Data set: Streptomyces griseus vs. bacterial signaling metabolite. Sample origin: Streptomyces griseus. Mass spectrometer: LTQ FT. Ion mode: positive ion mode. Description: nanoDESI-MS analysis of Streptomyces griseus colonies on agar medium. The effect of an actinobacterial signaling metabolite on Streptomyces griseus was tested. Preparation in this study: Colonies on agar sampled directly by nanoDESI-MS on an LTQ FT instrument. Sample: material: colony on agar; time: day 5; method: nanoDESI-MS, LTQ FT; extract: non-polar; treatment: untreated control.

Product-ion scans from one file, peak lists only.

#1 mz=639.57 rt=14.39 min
{437.5024, 8}; {439.2860, 54}; {457.4546, 6}; {467.2303, 9}; {509.1849, 15}; {511.4973, 9};
{525.4545, 4}; {539.3862, 56}; {604.5858, 9}; {621.4652, 100}; {622.3261, 43}

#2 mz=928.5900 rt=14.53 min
{579.9091, 3}; {693.3499, 16}; {693.9572, 8}; {736.5005, 6}; {749.8115, 100}; {750.4921, 62};
{751.0352, 14}; {763.6364, 3}; {796.5798, 18}; {797.4127, 6}; {847.6364, 3}; {870.4046, 7};
{872.3636, 4}; {878.3636, 3}; {896.5865, 6}; {905.4341, 18}; {911.0865, 6}; {911.6295, 10};
{914.3636, 4}

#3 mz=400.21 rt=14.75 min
{136.0000, 3}; {250.0676, 100}; {251.1027, 12}; {270.2605, 83}; {271.0833, 20}; {272.2727, 3};
{298.1526, 66}; {369.2727, 3}; {381.2272, 6}; {382.1545, 43}; {383.1617, 10}

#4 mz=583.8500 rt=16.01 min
{241.0464, 3}; {297.2307, 5}; {337.3669, 2}; {351.2780, 8}; {383.0940, 3}; {395.2554, 100};
{396.3124, 19}; {397.2703, 97}; {398.2779, 19}; {410.4277, 2}; {437.1788, 3}; {469.4491, 3};
{521.5151, 14}; {522.5510, 5}; {564.2238, 4}; {565.2361, 15}; {566.3524, 13}

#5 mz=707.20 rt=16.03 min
{344.0378, 3}; {364.2578, 12}; {365.1999, 100}; {437.2372, 3}; {457.9097, 5}; {537.2667, 5};
{559.4150, 3}; {564.4561, 4}; {591.3646, 10}; {607.4106, 3}; {646.4603, 4}; {650.3096, 3};
{661.3192, 4}; {662.5896, 7}; {669.2242, 3}; {671.4701, 8}; {672.3172, 3}; {687.3599, 13};
{688.3751, 25}; {689.4166, 22}; {690.2822, 33}; {696.4890, 3}

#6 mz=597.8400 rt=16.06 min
{365.3575, 3}; {388.4209, 4}; {395.3199, 21}; {397.3697, 43}; {398.3564, 3}; {409.3442, 100};
{410.2896, 21}; {411.3401, 67}; {412.3785, 13}; {482.1870, 3}; {483.3521, 5}; {499.4171, 5};
{500.5476, 3}; {535.5108, 21}; {536.6454, 3}; {552.2288, 3}; {553.2250, 8}; {562.1363, 2};
{578.2830, 13}; {579.3230, 21}; {580.2218, 18}; {581.2270, 3}

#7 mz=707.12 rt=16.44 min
{221.2362, 4}; {364.2409, 27}; {365.2240, 100}; {391.3291, 17}; {437.3143, 3}; {439.4996, 4};
{526.1323, 4}; {571.3181, 4}; {572.3192, 4}; {574.3202, 4}; {577.3502, 6}; {587.3655, 6};
{588.4607, 5}; {589.3073, 4}; {591.4500, 4}; {662.5852, 4}; {663.4384, 21}; {687.2455, 11};
{688.3001, 8}; {689.3915, 35}; {690.4432, 16}; {691.4074, 4}

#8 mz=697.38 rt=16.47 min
{355.1412, 8}; {507.0934, 7}; {517.3043, 10}; {535.4300, 7}; {549.4622, 46}; {550.4364, 28};
{551.4820, 33}; {557.5511, 9}; {569.4644, 6}; {577.1718, 22}; {580.6073, 10}; {599.3571, 6};
{637.1200, 8}; {638.4473, 10}; {652.3171, 100}; {653.2676, 36}; {654.3300, 16}; {655.3661, 72};
{674.8193, 6}; {678.4313, 42}; {679.3606, 31}; {680.4169, 26}

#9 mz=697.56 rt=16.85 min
{360.4070, 19}; {494.7714, 5}; {517.3499, 17}; {527.3182, 7}; {549.5859, 28}; {550.5306, 24};
{551.5734, 32}; {552.3604, 5}; {567.5424, 6}; {577.3074, 25}; {578.4039, 8}; {637.4315, 15};
{638.3998, 6}; {651.7652, 16}; {652.3142, 100}; {653.3904, 38}; {654.4948, 10}; {655.4560, 30};
{678.2314, 27}; {678.7587, 26}; {679.4579, 27}; {680.3810, 19}

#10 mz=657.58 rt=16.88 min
{336.2365, 7}; {401.3242, 3}; {449.4005, 7}; {510.3889, 4}; {536.2672, 2}; {538.3265, 5};
{539.3157, 3}; {556.2896, 100}; {557.4187, 34}; {595.3615, 52}; {596.3359, 16}; {613.3401, 22};
{614.3828, 12}; {638.3270, 14}; {639.2777, 60}; {640.3754, 26}

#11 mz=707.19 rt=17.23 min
{364.2549, 18}; {365.1921, 100}; {507.5015, 3}; {545.2875, 6}; {551.4540, 6}; {559.3270, 6};
{578.5461, 4}; {591.4063, 3}; {599.7307, 4}; {602.4991, 3}; {609.3244, 4}; {646.3141, 4};
{662.2130, 11}; {664.1260, 3}; {677.0903, 7}; {685.3178, 3}; {687.4329, 17}; {688.3061, 31};
{689.3582, 42}; {690.3117, 21}; {691.3871, 10}; {696.9194, 9}

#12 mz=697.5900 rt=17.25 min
{360.4264, 16}; {517.3239, 35}; {549.1901, 17}; {550.2211, 12}; {551.4169, 24}; {576.2834, 13};
{577.2546, 42}; {578.3000, 15}; {589.4349, 14}; {635.5539, 13}; {637.3651, 27}; {651.5687, 18};
{652.3251, 100}; {653.3900, 48}; {654.2937, 41}; {655.4728, 73}; {666.4966, 10}; {678.3651, 30};
{679.3740, 50}; {680.3226, 41}; {681.3431, 15}; {687.0943, 9}

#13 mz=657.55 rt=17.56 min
{336.1204, 8}; {441.4554, 2}; {449.3155, 7}; {510.3599, 3}; {525.5038, 2}; {538.3441, 5};
{541.4023, 4}; {556.2731, 100}; {557.3495, 36}; {595.3486, 66}; {596.3742, 20}; {612.3623, 3};
{613.2651, 26}; {614.2908, 15}; {627.3623, 3}; {638.3368, 18}; {639.2905, 99}; {640.4435, 33}

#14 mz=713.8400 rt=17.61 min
{366.9457, 4}; {371.2099, 12}; {533.3149, 4}; {547.2333, 4}; {550.1452, 4}; {593.3328, 21};
{598.4640, 6}; {612.2258, 5}; {624.2714, 5}; {653.4973, 4}; {657.3101, 5}; {665.0104, 6};
{668.4069, 24}; {669.3672, 100}; {670.3827, 31}; {671.3469, 29}; {678.1897, 5}; {694.2076, 23};
{695.3260, 35}; {696.0977, 25}; {696.6147, 11}; {697.4919, 8}

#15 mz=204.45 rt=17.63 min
{74.0980, 9}; {86.0451, 5}; {113.0015, 41}; {114.0444, 6}; {130.0492, 6}; {143.0894, 47};
{144.0754, 22}; {160.1022, 10}; {161.1448, 7}; {174.9591, 15}; {176.1987, 21}; {177.1438, 6};
{185.0705, 100}; {185.9946, 50}; {187.0775, 53}; {187.9885, 10}

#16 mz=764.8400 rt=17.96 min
{354.3088, 12}; {422.0939, 9}; {617.2288, 8}; {626.3204, 8}; {640.3277, 21}; {649.5324, 11};
{659.8261, 13}; {668.4191, 16}; {669.0508, 11}; {691.1183, 20}; {696.9079, 21}; {697.5452, 16};
{699.8237, 9}; {700.5389, 10}; {720.4683, 11}; {733.5718, 28}; {741.6973, 14}; {743.1911, 24};
{745.2778, 15}; {745.8917, 27}; {746.4319, 15}; {747.1864, 100}

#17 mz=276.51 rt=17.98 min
{118.0516, 22}; {135.0528, 4}; {147.1131, 6}; {150.1186, 20}; {151.0976, 4}; {160.1417, 5};
{161.0993, 3}; {175.0108, 3}; {186.0852, 3}; {188.1973, 24}; {230.1975, 5}; {231.2237, 10};
{232.2572, 30}; {233.1913, 4}; {234.0894, 4}; {240.2337, 5}; {247.2011, 7}; {248.2773, 18};
{257.1839, 8}; {258.1707, 100}; {259.1055, 54}; {260.1309, 8}

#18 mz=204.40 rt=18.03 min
{74.1018, 30}; {88.0909, 4}; {108.0909, 3}; {113.0448, 73}; {116.1424, 8}; {120.0440, 6};
{126.1449, 8}; {130.0829, 12}; {132.0000, 3}; {133.0000, 3}; {143.1384, 53}; {144.0900, 12};
{148.0388, 7}; {158.1372, 6}; {159.0909, 3}; {161.1818, 3}; {175.0454, 8}; {177.1818, 4};
{185.0835, 100}; {186.0909, 93}; {187.1207, 100}; {188.0891, 27}

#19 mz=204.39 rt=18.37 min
{74.0768, 26}; {113.0493, 41}; {141.1818, 2}; {143.0337, 67}; {144.1308, 13}; {157.1785, 7};
{160.1123, 9}; {175.1389, 4}; {176.0600, 12}; {177.1855, 7}; {185.0863, 100}; {186.1353, 30};
{187.1313, 26}; {188.0592, 13}

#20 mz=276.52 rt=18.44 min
{118.0785, 21}; {129.1452, 5}; {132.0488, 5}; {134.1435, 14}; {147.1405, 11}; {150.1701, 28};
{162.0407, 6}; {186.0930, 3}; {188.2064, 23}; {189.1779, 3}; {214.1745, 4}; {230.2327, 4};
{231.1392, 11}; {232.1360, 23}; {233.1150, 7}; {247.1367, 4}; {248.2838, 12}; {249.1872, 3};
{257.1138, 10}; {258.1232, 100}; {259.1883, 68}; {260.1015, 7}

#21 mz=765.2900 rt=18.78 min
{354.1818, 7}; {423.2727, 7}; {637.2281, 15}; {640.3199, 46}; {649.4934, 15}; {655.5455, 6};
{659.4109, 13}; {660.5070, 13}; {668.4016, 44}; {687.7789, 19}; {696.8692, 23}; {715.7273, 7};
{721.5417, 24}; {737.7273, 7}; {739.5052, 15}; {741.8360, 34}; {742.6879, 41}; {743.3112, 15};
{746.3136, 80}; {747.3889, 81}; {748.4557, 100}; {750.9493, 14}

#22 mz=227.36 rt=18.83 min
{98.0531, 4}; {129.0824, 3}; {152.0438, 12}; {198.1662, 3}; {209.0472, 100}; {210.0473, 23};
{211.1997, 12}

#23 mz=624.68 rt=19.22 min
{223.0524, 12}; {240.2279, 2}; {306.2806, 5}; {323.2366, 40}; {325.0432, 3}; {406.2297, 23};
{407.3207, 3}; {423.2978, 71}; {424.2994, 12}; {441.3172, 3}; {479.4085, 4}; {506.3992, 8};
{510.3604, 3}; {523.3049, 100}; {524.3934, 19}; {525.3676, 3}; {579.4989, 5}; {580.3165, 2};
{605.4020, 21}; {606.3784, 57}; {607.4036, 27}; {608.3242, 3}

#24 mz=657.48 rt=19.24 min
{449.1390, 3}; {459.3121, 3}; {465.2289, 2}; {475.4144, 2}; {499.4075, 2}; {509.7745, 3};
{527.8265, 2}; {528.4573, 5}; {538.4537, 5}; {556.3394, 100}; {557.4326, 29}; {583.3254, 3};
{595.3053, 44}; {596.3354, 15}; {607.6729, 4}; {613.3920, 21}; {614.4162, 6}; {638.4874, 9};
{639.3235, 66}; {640.3248, 24}

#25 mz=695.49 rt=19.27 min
{352.1392, 3}; {354.0421, 4}; {514.1953, 5}; {547.1407, 21}; {558.3139, 3}; {576.4981, 3};
{579.1389, 5}; {607.3244, 3}; {650.5432, 5}; {651.2068, 100}; {652.3033, 41}; {676.0611, 11};
{677.2841, 7}; {678.2808, 5}

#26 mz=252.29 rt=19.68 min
{149.0600, 47}; {165.0558, 18}; {166.0399, 11}; {167.0909, 2}; {193.0872, 34}; {207.2257, 7};
{208.0263, 100}; {223.2278, 10}; {234.0997, 47}; {235.1424, 33}; {236.0474, 7}

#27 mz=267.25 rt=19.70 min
{136.0435, 31}; {165.0200, 100}; {181.0430, 5}; {203.0674, 69}; {204.0890, 14}; {208.9915, 33};
{224.0979, 47}; {248.2213, 16}; {249.2256, 45}; {253.1361, 7}

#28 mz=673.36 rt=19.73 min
{404.0000, 5}; {511.1818, 5}; {543.4041, 10}; {553.5455, 5}; {572.3499, 100}; {573.2325, 20};
{581.8182, 4}; {611.3986, 52}; {612.3593, 32}; {629.2277, 12}; {630.3126, 12}; {654.3514, 30};
{655.3495, 91}; {656.4301, 34}; {658.5455, 4}

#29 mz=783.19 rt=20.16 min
{667.5455, 4}; {683.8182, 5}; {684.8693, 11}; {714.8530, 100}; {715.6602, 43}; {752.8081, 34};
{753.5416, 25}; {760.3129, 11}; {760.8275, 18}; {762.1349, 14}; {765.6089, 26}; {767.9446, 12};
{774.0871, 23}
